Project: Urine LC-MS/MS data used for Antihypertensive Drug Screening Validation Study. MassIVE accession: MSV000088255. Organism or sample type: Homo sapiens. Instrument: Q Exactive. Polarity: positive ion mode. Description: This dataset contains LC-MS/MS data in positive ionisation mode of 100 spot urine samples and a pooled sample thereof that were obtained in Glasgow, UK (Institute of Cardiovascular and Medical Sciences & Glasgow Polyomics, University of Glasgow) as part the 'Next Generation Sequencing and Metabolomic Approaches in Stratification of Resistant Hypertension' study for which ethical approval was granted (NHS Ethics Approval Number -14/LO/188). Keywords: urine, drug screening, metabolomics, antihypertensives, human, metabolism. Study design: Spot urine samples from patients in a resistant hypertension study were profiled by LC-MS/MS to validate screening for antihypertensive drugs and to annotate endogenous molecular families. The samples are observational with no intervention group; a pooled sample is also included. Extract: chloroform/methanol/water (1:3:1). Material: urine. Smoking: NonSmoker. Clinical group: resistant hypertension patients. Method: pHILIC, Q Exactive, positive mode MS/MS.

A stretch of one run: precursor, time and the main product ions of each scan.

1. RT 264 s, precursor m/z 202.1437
55.0543:2 56.0497:4 57.0700:3 69.0334:3 71.0855:3 80.0491:5 85.0650:2 86.0597:56 87.0441:5 94.0649:36 95.0732:14 100.0754:68 102.0909:8 104.0711:4 123.0676:100 138.0555:3 202.1447:3

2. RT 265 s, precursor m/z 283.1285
56.0497:5 57.0336:2 67.0544:12 79.0537:7 81.0702:5 83.0606:7 84.0444:56 91.0543:8 94.0415:6 95.0494:5 95.0855:2 109.0643:100 109.1011:2 119.0854:5 129.0663:12 130.0499:52 137.0592:42 137.0958:7 147.0764:11 154.0864:14 178.0856:5

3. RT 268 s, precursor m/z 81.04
53.0389:18 53.9977:38 54.0343:100 75.0906:2

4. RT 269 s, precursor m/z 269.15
53.0026:2 53.0389:3 55.0547:11 56.0498:11 67.0544:32 79.0544:8 81.0695:15 83.0607:14 84.0444:100 85.0285:3 91.0542:3 93.0699:6 95.0854:64 101.0713:9 123.0804:33 129.0653:21 130.0500:74 140.0521:37 140.1070:11 147.0765:32 252.1233:4 269.1487:6

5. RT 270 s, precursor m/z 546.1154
65.0387:5 79.0544:4 80.0496:7 106.0650:11 107.0602:8 107.0726:5 108.0442:4 108.0804:6 122.0599:12 135.0556:89 136.0752:21 152.0159:28 153.0236:3 166.0194:5 204.0634:6 236.0354:56 252.0773:5 254.0938:6 268.1096:3 337.1031:7 370.0836:100 546.1188:32

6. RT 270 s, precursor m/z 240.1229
53.0389:3 55.0182:3 55.0544:36 56.0497:9 69.0699:5 79.0544:4 83.0852:22 84.0445:100 91.0543:11 102.0547:4 105.0702:51 107.0488:8 110.0597:3 111.0809:25 117.0702:9 130.0501:89 135.1005:8 145.1006:11 163.0753:8 166.1217:3 205.1213:11 240.1219:28

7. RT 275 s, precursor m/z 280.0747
56.0499:22 84.0445:26 88.0394:10 92.0498:3 93.0573:13 118.0520:7 130.0502:31 151.0324:100

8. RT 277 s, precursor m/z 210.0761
53.0390:11 59.0495:17 79.0544:2 92.0255:10 94.0653:4 95.0494:3 96.0444:4 117.0909:4 122.0597:3 125.0601:3 135.0440:100 150.0549:15 168.0763:3 192.0644:3 210.0771:11

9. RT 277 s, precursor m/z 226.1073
53.0027:6 55.0184:12 55.0547:2 56.0498:10 69.0700:27 71.0492:2 84.0444:100 90.0370:2 91.0543:37 96.0443:2 97.0648:13 102.0547:12 110.0598:5 129.0544:5 130.0500:99 162.0921:34 180.1021:5 208.0987:5 226.1064:13

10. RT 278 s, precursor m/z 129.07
56.0499:12 83.0600:100

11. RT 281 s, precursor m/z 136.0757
65.0387:5 91.0544:100 95.0601:3 102.0949:2 136.0755:15

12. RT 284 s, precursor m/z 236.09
62.9294:24 64.9275:24 98.0601:3 144.0654:5 171.8693:4 189.8798:100 194.8854:2 212.8979:57
